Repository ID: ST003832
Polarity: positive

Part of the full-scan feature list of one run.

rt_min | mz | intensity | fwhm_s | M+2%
18.53 | 938.276 | 3.1e5 | 15 | -
18.53 | 793.764 | 2.9e5 | 20 | -
18.53 | 877.746 | 2.5e5 | 26 | -
18.53 | 770.312 | 2.3e5 | 16 | -
18.53 | 413.265 | 2.3e5 | 26 | -
18.53 | 104.008 | 2.2e5 | 16 | -
18.53 | 105.042 | 2.2e5 | 22 | -
18.53 | 728.320 | 2.1e5 | 28 | -
18.53 | 644.339 | 2.0e5 | 22 | -
18.53 | 102.974 | 2.0e5 | 19 | -
18.53 | 779.832 | 2.0e5 | 19 | -
18.53 | 663.846 | 1.8e5 | 15 | -
18.53 | 88.978 | 1.6e5 | 13 | -
18.53 | 611.868 | 1.6e5 | 29 | -
18.53 | 766.740 | 1.4e5 | 16 | -
18.53 | 761.292 | 1.4e5 | 19 | -
18.53 | 582.272 | 1.3e5 | 47 | -
18.53 | 98.309 | 1.3e5 | 13 | -
18.53 | 77.204 | 1.1e5 | 23 | -
18.53 | 86.974 | 8.8e4 | 20 | -
18.53 | 254.932 | 8.0e4 | 12 | -
18.55 | 848.718 | 4.7e5 | 26 | -
18.55 | 561.828 | 4.2e5 | 23 | -
18.55 | 970.745 | 3.0e5 | 19 | -
18.55 | 572.805 | 2.8e5 | 28 | -
18.55 | 689.773 | 2.6e5 | 10 | -
18.55 | 316.920 | 2.3e5 | 31 | -
18.55 | 781.302 | 2.3e5 | 23 | -
18.55 | 708.311 | 2.2e5 | 25 | -
18.55 | 994.703 | 2.0e5 | 22 | -
18.55 | 697.320 | 2.0e5 | 12 | -
18.55 | 122.096 | 1.9e5 | 28 | -
18.55 | 466.856 | 1.9e5 | 25 | -
18.55 | 908.745 | 1.7e5 | 36 | -
18.55 | 803.284 | 1.7e5 | 20 | -
18.55 | 77.642 | 1.7e5 | 15 | -
18.55 | 717.330 | 1.7e5 | 13 | -
18.55 | 660.778 | 1.6e5 | 25 | -
18.55 | 70.754 | 1.6e5 | 25 | -
18.55 | 980.267 | 1.5e5 | 20 | -
18.55 | 784.739 | 1.2e5 | 19 | -
18.55 | 75.055 | 9.9e4 | 83 | -
18.58 | 823.796 | 4.2e5 | 16 | -
18.58 | 896.285 | 2.5e5 | 13 | -
18.58 | 750.301 | 2.3e5 | 12 | -
18.58 | 837.724 | 2.0e5 | 15 | -
18.58 | 960.258 | 2.0e5 | 23 | -
18.58 | 435.855 | 1.8e5 | 26 | -
18.58 | 675.338 | 1.7e5 | 19 | -
18.58 | 918.266 | 1.7e5 | 25 | -
18.58 | 843.302 | 1.5e5 | 20 | -
18.58 | 356.913 | 1.3e5 | 19 | -
18.58 | 316.906 | 1.3e5 | 13 | -
18.58 | 789.819 | 1.3e5 | 22 | -
18.58 | 215.125 | 1.1e5 | 22 | -
18.58 | 210.943 | 1.0e5 | 19 | -
18.58 | 462.878 | 8.8e4 | 7 | -
18.58 | 85.219 | 7.7e4 | 28 | -
18.60 | 946.792 | 4.5e5 | 17 | -
18.60 | 426.868 | 4.5e5 | 23 | -
18.60 | 488.842 | 3.7e5 | 20 | -
18.60 | 907.275 | 3.0e5 | 25 | -
18.60 | 168.938 | 2.9e5 | 33 | -
18.60 | 865.284 | 2.8e5 | 20 | -
18.60 | 235.011 | 2.7e5 | 28 | -
18.60 | 762.764 | 2.5e5 | 23 | -
18.60 | 739.312 | 2.4e5 | 23 | -
18.60 | 72.758 | 2.4e5 | 19 | -
18.60 | 70.315 | 2.2e5 | 17 | -
18.60 | 624.329 | 2.2e5 | 15 | -
18.60 | 686.329 | 2.2e5 | 22 | -
18.60 | 79.647 | 2.0e5 | 22 | -
18.60 | 834.285 | 2.0e5 | 12 | -
18.60 | 497.855 | 1.9e5 | 25 | -
18.60 | 275.028 | 1.9e5 | 35 | -
18.60 | 772.284 | 1.6e5 | 12 | -
18.60 | 753.744 | 1.5e5 | 19 | -
18.60 | 602.348 | 1.3e5 | 9 | -
18.60 | 817.718 | 1.2e5 | 20 | -
18.60 | 98.309 | 1.2e5 | 9 | -
18.60 | 100.752 | 1.1e5 | 16 | -
18.60 | 107.641 | 1.0e5 | 15 | -
18.63 | 645.810 | 4.5e5 | 23 | -
18.63 | 926.784 | 4.2e5 | 17 | -
18.63 | 404.886 | 4.2e5 | 26 | -
18.63 | 969.778 | 4.0e5 | 22 | -
18.63 | 539.847 | 4.0e5 | 25 | -
18.63 | 889.745 | 3.4e5 | 20 | -
18.63 | 939.748 | 3.4e5 | 19 | -
18.63 | 234.077 | 3.2e5 | 42 | -
18.63 | 659.777 | 3.1e5 | 29 | -
18.63 | 854.294 | 2.9e5 | 10 | -
18.63 | 234.933 | 2.7e5 | 32 | -
18.63 | 340.903 | 2.7e5 | 33 | -
18.63 | 770.811 | 2.2e5 | 20 | -
18.63 | 250.948 | 2.0e5 | 23 | -
18.63 | 705.838 | 1.9e5 | 19 | -
18.63 | 317.916 | 1.9e5 | 31 | -
18.63 | 888.707 | 1.9e5 | 19 | -
18.63 | 740.814 | 1.4e5 | 25 | -
18.63 | 84.531 | 7.1e4 | 19 | -
18.65 | 499.827 | 4.1e5 | 26 | -
18.65 | 855.764 | 3.9e5 | 6 | -
18.65 | 678.769 | 3.4e5 | 25 | -
18.65 | 128.963 | 3.3e5 | 16 | -
18.65 | 340.860 | 3.2e5 | 26 | -
18.65 | 751.773 | 3.0e5 | 13 | -
18.65 | 519.839 | 2.8e5 | 17 | -
18.65 | 234.821 | 2.7e5 | 16 | -
18.65 | 510.850 | 2.4e5 | 20 | -
18.65 | 888.740 | 2.3e5 | 25 | -
18.65 | 765.739 | 2.1e5 | 23 | -
18.65 | 380.848 | 2.0e5 | 26 | -
18.65 | 731.752 | 2.0e5 | 20 | -
18.65 | 666.321 | 1.9e5 | 26 | -
18.65 | 274.788 | 1.8e5 | 17 | -
18.65 | 824.798 | 1.8e5 | 16 | -
18.65 | 73.196 | 1.6e5 | 26 | -
18.65 | 616.814 | 1.3e5 | 31 | -
18.65 | 209.942 | 1.2e5 | 29 | -
18.65 | 743.758 | 1.1e5 | 10 | -
18.65 | 73.195 | 1.1e5 | 22 | -
18.65 | 845.779 | 1.0e5 | 15 | -
18.65 | 806.761 | 9.9e4 | 19 | -
18.65 | 340.713 | 8.1e4 | 15 | -
18.68 | 274.922 | 4.3e5 | 29 | -
18.68 | 84.963 | 4.2e5 | 12 | -
18.68 | 128.994 | 3.0e5 | 9 | -
18.68 | 824.764 | 2.9e5 | 19 | -
18.68 | 761.794 | 2.4e5 | 23 | -
18.68 | 398.884 | 2.1e5 | 31 | -
18.68 | 835.756 | 1.8e5 | 26 | -
18.68 | 655.330 | 1.4e5 | 26 | -
18.70 | 209.972 | 3.0e5 | 33 | -
18.70 | 590.855 | 2.2e5 | 13 | -
18.70 | 129.108 | 2.1e5 | 20 | -
18.70 | 528.855 | 2.0e5 | 20 | -
18.70 | 169.003 | 1.3e5 | 29 | -
18.70 | 263.146 | 1.2e5 | 22 | -
18.70 | 697.821 | 1.2e5 | 13 | -
18.70 | 552.791 | 1.2e5 | 10 | -
18.70 | 80.085 | 1.1e5 | 13 | -
18.70 | 82.089 | 1.1e5 | 7 | -
18.72 | 128.970 | 1.9e5 | 23 | -
18.72 | 75.055 | 1.0e5 | 19 | -
18.72 | 717.330 | 7.8e4 | 9 | -
18.72 | 74.060 | 6.1e4 | 19 | -
18.75 | 248.931 | 1.3e5 | 31 | -
18.75 | 951.740 | 1.3e5 | 23 | -
18.75 | 234.937 | 1.3e5 | 12 | -
18.75 | 318.919 | 9.7e4 | 9 | -
18.75 | 234.895 | 8.6e4 | 10 | -
18.75 | 104.071 | 7.3e4 | 15 | -
18.77 | 484.843 | 8.2e4 | 10 | -
18.77 | 378.879 | 6.7e4 | 21 | -
18.80 | 226.936 | 1.2e5 | 12 | -
18.80 | 206.943 | 5.0e4 | 21 | -
18.82 | 128.964 | 2.8e5 | 32 | -
18.82 | 433.330 | 1.0e5 | 79 | -
18.82 | 253.931 | 8.2e4 | 9 | -
18.82 | 268.893 | 6.7e4 | 12 | -
18.82 | 331.001 | 6.6e4 | 75 | -
18.82 | 312.907 | 6.3e4 | 15 | -
18.82 | 804.724 | 4.6e4 | 12 | -
18.85 | 128.942 | 1.9e5 | 7 | -
18.85 | 172.152 | 1.5e5 | 9 | -
18.85 | 420.318 | 1.3e5 | 75 | -
18.85 | 128.970 | 1.1e5 | 12 | -
18.85 | 103.955 | 9.9e4 | 15 | -
18.85 | 286.928 | 9.8e4 | 28 | -
18.85 | 371.315 | 6.0e4 | 18 | -
18.87 | 180.964 | 1.7e5 | 32 | -
18.89 | 120.972 | 4.1e4 | 13 | -
18.89 | 100.076 | 3.9e4 | 18 | -
18.92 | 202.921 | 7.7e4 | 13 | -
18.92 | 93.021 | 6.5e4 | 72 | -
18.92 | 113.107 | 4.3e4 | 23 | -
18.94 | 128.916 | 3.1e5 | 9 | -
18.94 | 140.972 | 2.0e5 | 31 | -
18.94 | 279.159 | 1.4e5 | 82 | -
18.94 | 184.889 | 8.3e4 | 22 | -
18.94 | 393.290 | 6.1e4 | 66 | -
18.94 | 234.825 | 6.1e4 | 9 | -
18.94 | 189.196 | 5.8e4 | 65 | -
18.97 | 186.944 | 8.1e4 | 27 | -
18.97 | 178.123 | 7.6e4 | 68 | -
18.97 | 447.346 | 5.6e4 | 6 | -
18.97 | 171.138 | 4.9e4 | 65 | -
18.97 | 226.904 | 3.8e4 | 10 | -
18.99 | 163.039 | 3.4e4 | 62 | -
19.02 | 164.930 | 4.1e4 | 12 | -
19.02 | 798.748 | 4.0e4 | 11 | -
19.04 | 462.820 | 3.2e5 | 12 | -
19.04 | 568.783 | 1.8e5 | 11 | -
19.04 | 542.857 | 1.3e5 | 11 | -
19.04 | 670.802 | 1.2e5 | 9 | -
19.04 | 586.820 | 1.1e5 | 11 | -
19.04 | 524.820 | 9.7e4 | 15 | -
19.04 | 564.838 | 8.7e4 | 14 | -
19.04 | 648.820 | 8.6e4 | 12 | -
19.04 | 692.783 | 7.5e4 | 12 | -
19.04 | 608.776 | 7.4e4 | 9 | -
19.04 | 630.784 | 7.3e4 | 12 | -
19.04 | 652.766 | 6.9e4 | 11 | -
19.04 | 714.766 | 5.2e4 | 11 | -
19.04 | 900.767 | 4.8e4 | 8 | -
19.04 | 922.749 | 4.8e4 | 8 | -
19.04 | 754.782 | 4.7e4 | 9 | -
19.04 | 190.050 | 4.5e4 | 66 | -
19.04 | 838.765 | 4.2e4 | 11 | -
19.04 | 452.321 | 3.4e4 | 18 | -
19.07 | 312.891 | 2.6e5 | 14 | -
19.07 | 418.856 | 2.4e5 | 14 | -
19.07 | 502.812 | 2.0e5 | 11 | -
19.07 | 440.838 | 1.7e5 | 12 | -
19.07 | 480.856 | 1.6e5 | 14 | -
19.07 | 502.838 | 1.4e5 | 11 | -
19.07 | 144.921 | 8.9e4 | 8 | -
19.07 | 546.803 | 8.8e4 | 11 | -
19.07 | 608.802 | 8.7e4 | 12 | -
19.07 | 330.876 | 8.4e4 | 12 | -
19.07 | 674.746 | 7.8e4 | 12 | -
19.07 | 732.802 | 6.9e4 | 9 | -
19.07 | 436.840 | 6.5e4 | 12 | -
19.07 | 144.973 | 4.5e4 | 18 | -
19.07 | 816.785 | 4.3e4 | 8 | -
19.07 | 736.748 | 4.0e4 | 12 | -
19.07 | 336.871 | 3.7e4 | 11 | -
19.07 | 780.712 | 3.6e4 | 11 | -
19.09 | 224.912 | 2.6e5 | 14 | -
19.09 | 396.873 | 1.6e5 | 12 | -
19.09 | 228.909 | 1.1e5 | 15 | -
19.09 | 170.096 | 9.4e4 | 72 | -
19.09 | 144.935 | 8.5e4 | 9 | -
19.09 | 213.160 | 6.6e4 | 74 | -
19.09 | 690.721 | 3.9e4 | 9 | -
19.09 | 626.838 | 3.6e4 | 9 | -
19.09 | 144.919 | 3.6e4 | 12 | -
19.09 | 290.910 | 3.5e4 | 11 | -
19.09 | 748.775 | 3.5e4 | 9 | -
19.12 | 478.794 | 1.7e5 | 11 | -
19.12 | 268.902 | 1.5e5 | 14 | -
19.12 | 186.918 | 1.3e5 | 14 | -
19.12 | 518.786 | 9.2e4 | 9 | -
19.12 | 584.758 | 8.8e4 | 9 | -
19.12 | 558.830 | 6.7e4 | 12 | -
19.12 | 313.143 | 6.0e4 | 72 | -
19.12 | 540.794 | 6.0e4 | 9 | -
19.12 | 602.794 | 5.7e4 | 11 | -
19.12 | 132.066 | 5.3e4 | 66 | -
19.12 | 562.776 | 5.1e4 | 11 | -
19.12 | 668.741 | 4.6e4 | 9 | -
19.12 | 708.757 | 4.5e4 | 8 | -
19.12 | 646.758 | 4.5e4 | 11 | -
19.12 | 624.775 | 4.2e4 | 9 | -
19.15 | 372.829 | 3.4e5 | 11 | -
19.15 | 412.822 | 2.3e5 | 11 | -
19.15 | 434.830 | 1.1e5 | 12 | -
19.15 | 144.923 | 1.0e5 | 6 | -
19.15 | 144.933 | 9.1e4 | 14 | -
19.15 | 456.812 | 7.3e4 | 11 | -
19.15 | 518.812 | 6.8e4 | 12 | -
19.15 | 534.761 | 6.3e4 | 9 | -
19.15 | 686.775 | 5.0e4 | 8 | -
19.15 | 580.812 | 4.6e4 | 12 | -
19.15 | 144.881 | 4.5e4 | 12 | -
19.15 | 664.794 | 4.4e4 | 11 | -
19.15 | 196.938 | 4.0e4 | 12 | -
19.15 | 374.827 | 3.8e4 | 11 | -
19.15 | 640.749 | 3.7e4 | 8 | -
19.15 | 706.694 | 3.6e4 | 6 | -
19.17 | 350.847 | 2.3e5 | 12 | -
19.17 | 428.796 | 1.6e5 | 11 | -
19.17 | 494.768 | 1.3e5 | 11 | -
19.17 | 308.855 | 9.0e4 | 12 | -
19.17 | 496.830 | 7.6e4 | 12 | -
19.17 | 600.732 | 6.6e4 | 9 | -
19.17 | 472.786 | 6.2e4 | 11 | -
19.17 | 616.705 | 5.5e4 | 9 | -
19.17 | 702.750 | 4.5e4 | 8 | -
19.17 | 284.876 | 4.4e4 | 11 | -
19.17 | 556.768 | 3.6e4 | 9 | -
19.20 | 388.803 | 2.6e5 | 11 | -
19.20 | 328.865 | 1.4e5 | 12 | -
19.20 | 119.090 | 8.1e4 | 72 | -
19.20 | 144.932 | 7.6e4 | 12 | -
19.20 | 412.847 | 7.1e4 | 12 | -
19.20 | 240.886 | 6.1e4 | 15 | -
19.20 | 596.787 | 5.4e4 | 9 | -
19.20 | 696.741 | 4.6e4 | 9 | -
19.20 | 534.786 | 4.6e4 | 9 | -
19.20 | 390.801 | 4.6e4 | 11 | -
19.20 | 618.767 | 4.6e4 | 9 | -
19.20 | 550.760 | 4.5e4 | 11 | -
19.20 | 680.766 | 4.4e4 | 8 | -
19.20 | 634.741 | 4.0e4 | 12 | -
19.20 | 550.735 | 3.7e4 | 8 | -
19.20 | 718.723 | 3.6e4 | 8 | -
19.20 | 430.794 | 3.5e4 | 11 | -
19.22 | 322.831 | 4.6e5 | 15 | -
19.22 | 366.821 | 1.8e5 | 12 | -
19.22 | 80.954 | 1.5e5 | 22 | -
19.22 | 444.770 | 1.1e5 | 12 | -
19.22 | 510.742 | 1.0e5 | 11 | -
19.22 | 450.804 | 9.6e4 | 11 | -
19.22 | 244.883 | 9.3e4 | 17 | -
19.22 | 428.821 | 8.7e4 | 15 | -
19.22 | 512.805 | 7.8e4 | 11 | -
19.22 | 574.804 | 6.9e4 | 11 | -
19.22 | 488.760 | 6.2e4 | 9 | -
19.22 | 160.907 | 6.1e4 | 19 | -
19.22 | 368.819 | 4.3e4 | 14 | -
19.22 | 734.698 | 4.2e4 | 9 | -
19.22 | 306.883 | 3.6e4 | 15 | -
19.22 | 122.945 | 3.4e4 | 14 | -
19.25 | 324.829 | 8.8e4 | 15 | -
19.25 | 590.778 | 7.4e4 | 14 | -
19.25 | 528.779 | 7.1e4 | 15 | -
19.25 | 612.760 | 5.3e4 | 11 | -
19.25 | 650.716 | 4.5e4 | 9 | -
19.25 | 712.715 | 3.8e4 | 11 | -
19.27 | 404.777 | 1.5e5 | 20 | -
19.27 | 344.839 | 1.4e5 | 19 | -
19.27 | 526.716 | 8.6e4 | 11 | -
19.27 | 164.898 | 5.8e4 | 22 | -
19.27 | 504.734 | 5.7e4 | 20 | -
19.27 | 566.733 | 4.8e4 | 17 | -
19.27 | 750.670 | 4.8e4 | 11 | -
19.27 | 406.775 | 4.6e4 | 17 | -
19.27 | 208.154 | 3.6e4 | 63 | -
19.27 | 252.049 | 3.6e4 | 46 | -
19.30 | 250.051 | 4.4e5 | 46 | -
19.30 | 338.805 | 3.1e5 | 23 | -
19.30 | 444.795 | 1.1e5 | 20 | -
19.30 | 340.803 | 8.2e4 | 31 | -
19.30 | 466.778 | 7.8e4 | 12 | -
19.30 | 628.734 | 6.4e4 | 19 | -
19.30 | 262.855 | 6.0e4 | 23 | -
19.30 | 217.107 | 5.4e4 | 71 | -
19.30 | 202.180 | 5.3e4 | 69 | -
19.30 | 160.955 | 3.7e4 | 22 | -
19.30 | 198.923 | 3.6e4 | 39 | -
19.33 | 218.866 | 1.8e5 | 22 | -
19.33 | 382.795 | 1.7e5 | 34 | -
19.33 | 420.751 | 1.2e5 | 36 | -
19.33 | 160.895 | 7.6e4 | 25 | -
19.33 | 544.753 | 7.4e4 | 31 | -
19.33 | 482.752 | 7.2e4 | 28 | -
19.33 | 460.744 | 7.1e4 | 23 | -
19.33 | 542.690 | 5.9e4 | 33 | -
19.33 | 384.793 | 5.6e4 | 20 | -
19.33 | 520.708 | 5.2e4 | 26 | -
19.33 | 728.690 | 5.0e4 | 29 | -
19.33 | 362.811 | 4.8e4 | 22 | -
19.33 | 558.663 | 4.7e4 | 28 | -
19.33 | 429.239 | 4.5e4 | 48 | -
19.33 | 422.749 | 4.3e4 | 29 | -
19.33 | 160.847 | 3.4e4 | 22 | -
19.35 | 260.857 | 2.4e5 | 23 | -
19.35 | 360.813 | 1.5e5 | 25 | -
19.35 | 180.871 | 1.2e5 | 23 | -
19.35 | 160.896 | 6.9e4 | 20 | -
19.35 | 176.867 | 6.1e4 | 16 | -
19.35 | 176.869 | 5.7e4 | 19 | -
19.35 | 322.857 | 5.6e4 | 20 | -
19.35 | 476.718 | 4.8e4 | 33 | -
19.35 | 666.690 | 4.1e4 | 34 | -
19.35 | 156.946 | 3.8e4 | 56 | -
19.38 | 398.769 | 1.4e5 | 26 | -
19.38 | 243.980 | 8.3e4 | 36 | -
19.38 | 606.753 | 7.2e4 | 34 | -
19.38 | 744.664 | 5.3e4 | 29 | -
19.38 | 332.162 | 3.6e4 | 53 | -
19.40 | 314.787 | 3.4e5 | 22 | -
19.40 | 276.831 | 2.6e5 | 20 | -
19.40 | 232.841 | 2.6e5 | 22 | -
19.40 | 354.779 | 2.2e5 | 26 | -
19.40 | 316.785 | 1.2e5 | 22 | -
19.40 | 138.920 | 9.6e4 | 28 | -
19.40 | 356.777 | 7.8e4 | 26 | -
19.40 | 560.726 | 7.4e4 | 25 | -
19.40 | 436.725 | 7.3e4 | 26 | -
19.40 | 414.743 | 7.2e4 | 23 | -
19.40 | 644.708 | 7.1e4 | 28 | -
19.40 | 234.840 | 7.1e4 | 22 | -
19.40 | 195.123 | 6.8e4 | 65 | -
19.40 | 338.831 | 6.7e4 | 19 | -
19.40 | 378.785 | 5.2e4 | 22 | -
19.40 | 172.919 | 4.7e4 | 33 | -
19.40 | 498.726 | 4.7e4 | 26 | -
19.40 | 462.768 | 4.4e4 | 25 | -
19.40 | 766.644 | 4.3e4 | 28 | -
19.40 | 682.662 | 3.9e4 | 29 | -
19.40 | 646.706 | 3.8e4 | 23 | -
19.40 | 438.723 | 3.7e4 | 23 | -
19.40 | 203.223 | 3.7e4 | 65 | -
19.40 | 522.770 | 3.4e4 | 23 | -
19.43 | 370.753 | 7.1e4 | 22 | -
19.43 | 476.744 | 6.7e4 | 22 | -
19.46 | 376.787 | 1.4e5 | 22 | -
